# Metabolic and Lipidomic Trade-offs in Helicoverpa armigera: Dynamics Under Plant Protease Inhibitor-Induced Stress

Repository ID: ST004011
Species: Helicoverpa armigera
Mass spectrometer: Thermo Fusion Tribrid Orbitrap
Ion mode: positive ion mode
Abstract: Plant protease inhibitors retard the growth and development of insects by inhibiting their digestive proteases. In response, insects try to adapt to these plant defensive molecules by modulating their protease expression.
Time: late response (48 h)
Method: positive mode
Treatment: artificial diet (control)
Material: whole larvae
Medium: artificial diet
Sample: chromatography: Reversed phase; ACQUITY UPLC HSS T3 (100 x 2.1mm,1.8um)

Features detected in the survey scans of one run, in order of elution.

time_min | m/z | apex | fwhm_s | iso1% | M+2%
15.94 | 1015.9352 | 1.1e5 | 15 | - | -
15.94 | 311.1853 | 8.9e4 | 126 | - | -
15.94 | 1008.8259 | 5.7e4 | 9 | - | -
15.94 | 336.3261 | 5.0e4 | 99 | - | -
15.94 | 846.6871 | 4.3e4 | 33 | - | -
15.97 | 935.9394 | 8.5e4 | 11 | - | -
15.97 | 1039.9421 | 5.8e4 | 15 | 51 | -
15.97 | 1098.9753 | 4.3e4 | 9 | - | -
16.00 | 1038.9442 | 5.4e4 | 20 | - | -
16.00 | 935.8385 | 5.3e4 | 11 | - | -
16.00 | 1072.9604 | 5.1e4 | 13 | 85 | -
16.03 | 991.8671 | 7.4e5 | 17 | 65 | -
16.03 | 955.8108 | 2.5e5 | 18 | 63 | 22
16.03 | 981.8262 | 1.6e5 | 18 | 68 | -
16.03 | 960.8375 | 8.0e4 | 15 | - | -
16.09 | 834.8281 | 9.2e5 | 13 | 56 | 19
16.09 | 860.8443 | 6.1e4 | 13 | 55 | -
16.12 | 969.8259 | 6.4e4 | 11 | 63 | -
16.15 | 953.8517 | 5.1e5 | 13 | 72 | 23
16.15 | 1000.9278 | 3.9e5 | 11 | 87 | -
16.15 | 1007.8441 | 5.4e4 | 15 | 78 | -
16.15 | 276.1958 | 4.6e4 | 113 | - | -
16.18 | 979.8672 | 4.1e5 | 15 | 70 | -
16.18 | 664.4578 | 3.1e5 | 153 | - | -
16.18 | 923.8844 | 2.7e5 | 13 | 37 | -
16.18 | 565.5671 | 1.9e5 | 119 | - | -
16.18 | 428.3849 | 1.2e5 | 115 | 29 | -
16.18 | 1005.8830 | 8.5e4 | 13 | 82 | -
16.18 | 1160.0604 | 5.6e4 | 11 | - | -
16.18 | 1026.9435 | 5.2e4 | 17 | 77 | -
16.18 | 548.5042 | 5.0e4 | 108 | - | -
16.22 | 1014.9436 | 7.9e5 | 18 | - | -
16.22 | 1040.9599 | 1.0e5 | 18 | 87 | -
16.22 | 877.7263 | 8.5e4 | 95 | - | -
16.22 | 853.7268 | 8.2e4 | 95 | 64 | -
16.22 | 918.8848 | 5.8e4 | 18 | 83 | -
16.28 | 1009.8574 | 1.1e5 | 15 | 72 | 24
16.31 | 993.8827 | 7.7e5 | 15 | 78 | 29
16.31 | 1015.9461 | 6.7e5 | 18 | 39 | 11
16.31 | 983.8415 | 1.9e5 | 15 | 62 | 25
16.31 | 1019.8986 | 1.8e5 | 20 | 55 | -
16.31 | 537.5358 | 1.5e5 | 115 | - | -
16.31 | 391.2844 | 1.4e5 | 122 | - | -
16.31 | 424.3635 | 6.0e4 | 124 | - | -
16.31 | 1100.9906 | 4.5e4 | 9 | - | -
16.43 | 862.8597 | 3.4e5 | 11 | 58 | 17
16.43 | 526.4317 | 9.5e4 | 140 | - | -
16.46 | 976.9275 | 6.5e5 | 15 | 70 | 23
16.46 | 1002.9437 | 2.6e5 | 16 | 77 | 34
16.46 | 880.7461 | 2.0e5 | 101 | - | -
16.46 | 981.8833 | 1.5e5 | 13 | 73 | 24
16.46 | 905.7582 | 1.3e5 | 104 | - | -
16.49 | 1007.8985 | 6.7e4 | 16 | 66 | -
16.49 | 1028.9592 | 5.7e4 | 15 | 67 | -
16.55 | 1051.0008 | 5.1e4 | 9 | 66 | -
16.58 | 353.2323 | 9.8e4 | 131 | - | -
16.61 | 708.4956 | 7.1e4 | 91 | - | -
16.64 | 991.9470 | 4.1e5 | 15 | 34 | 9
16.64 | 996.9023 | 1.1e5 | 15 | 32 | -
16.64 | 412.8534 | 8.6e4 | 100 | - | -
16.64 | 1021.9143 | 8.3e4 | 15 | 64 | -
16.67 | 1016.9596 | 3.0e5 | 18 | 80 | -
16.67 | 1042.9753 | 7.8e4 | 18 | 87 | -
16.70 | 872.7114 | 5.9e5 | 51 | 60 | 19
16.70 | 478.8438 | 9.3e4 | 100 | - | -
16.73 | 903.7412 | 6.0e4 | 106 | - | -
16.79 | 890.8909 | 5.6e4 | 11 | 55 | -
16.79 | 742.7623 | 4.9e4 | 93 | - | -
16.79 | 604.7903 | 4.8e4 | 100 | - | -
16.83 | 1004.9593 | 1.0e5 | 15 | 69 | 20
16.83 | 566.5706 | 7.7e4 | 104 | - | -
16.95 | 685.4364 | 1.4e5 | 82 | - | -
16.95 | 538.5393 | 6.0e4 | 112 | - | -
16.95 | 437.8753 | 4.2e4 | 99 | - | -
16.98 | 414.2697 | 4.3e4 | 84 | - | -
17.01 | 1018.9748 | 9.2e4 | 15 | 79 | 30
17.01 | 672.7779 | 4.8e4 | 93 | - | -
17.01 | 846.6960 | 4.4e4 | 49 | 53 | -
17.01 | 342.8688 | 4.2e4 | 97 | - | -
17.04 | 682.8066 | 1.3e5 | 100 | - | -
17.04 | 410.8563 | 1.2e5 | 99 | - | -
17.04 | 898.7279 | 7.8e4 | 42 | 43 | -
17.04 | 1044.9908 | 4.7e4 | 20 | 78 | -
17.10 | 407.3325 | 9.5e4 | 97 | - | -
17.16 | 413.2664 | 1.5e5 | 91 | - | -
17.16 | 593.5985 | 7.6e4 | 110 | - | -
17.16 | 556.4425 | 5.4e4 | 126 | - | -
17.16 | 810.7506 | 4.4e4 | 100 | - | -
17.16 | 573.8505 | 4.3e4 | 104 | - | -
17.19 | 707.4919 | 1.5e5 | 93 | - | -
17.19 | 674.7748 | 4.5e4 | 102 | - | -
17.22 | 616.8159 | 8.2e4 | 102 | - | -
17.22 | 888.7665 | 7.0e4 | 97 | - | -
17.28 | 406.3293 | 3.4e5 | 99 | - | -
17.28 | 546.8315 | 1.1e5 | 102 | - | -
17.28 | 480.8409 | 6.3e4 | 100 | - | -
17.31 | 686.4398 | 7.3e4 | 78 | - | -
17.34 | 254.1725 | 4.4e4 | 99 | - | -
17.37 | 587.5494 | 6.2e4 | 71 | 44 | -
17.40 | 614.8190 | 1.1e5 | 98 | - | -
